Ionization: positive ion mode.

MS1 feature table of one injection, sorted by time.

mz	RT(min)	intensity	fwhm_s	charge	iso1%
130.066	4.46	8.1e1	3	-	-
421.022	4.46	7.4e1	3	-	-
206.051	4.46	4.7e1	4	-	-
386.136	4.46	4.2e1	4	-	-
110.097	4.46	3.8e1	3	-	-
423.054	4.47	1.1e2	4	-	-
504.009	4.47	5.8e1	3	-	-
111.981	4.51	3.3e1	11	-	-
440.109	4.55	1.1e2	4	-	-
225.149	4.55	9.8e1	3	-	-
441.121	4.55	6.1e1	3	-	-
165.130	4.55	4.7e1	3	-	-
141.960	4.57	7.9e1	28	-	-
575.179	4.58	3.5e1	3	-	-
528.059	4.61	3.6e1	4	-	-
154.989	4.64	3.7e1	10	-	-
186.957	4.65	6.8e1	7	-	-
130.009	4.68	6.3e1	54	-	-
576.128	4.68	3.0e1	4	-	-
783.318	4.70	3.9e1	4	-	-
783.305	4.71	5.1e1	5	-	-
374.146	4.73	7.4e1	3	-	-
410.030	4.74	3.6e1	3	-	-
207.067	4.74	3.8e1	7	-	-
436.177	4.78	3.3e1	5	-	-
325.110	4.78	3.1e1	3	-	-
355.119	4.79	6.5e1	4	-	-
186.959	4.80	7.5e1	10	-	-
154.992	4.83	4.1e1	11	-	-
102.014	4.84	4.8e1	20	-	-
111.987	4.84	3.7e1	5	-	-
1385.314	4.89	9.3e1	4	1	73
700.170	4.89	8.8e1	4	-	-
1414.256	4.89	7.8e1	3	-	-
412.012	4.89	7.2e1	5	-	-
695.156	4.89	4.7e1	3	-	-
1019.243	4.89	3.8e1	5	-	-
252.073	4.89	3.6e1	3	-	-
719.112	4.90	1.1e2	4	-	-
379.044	4.90	1.0e2	4	-	-
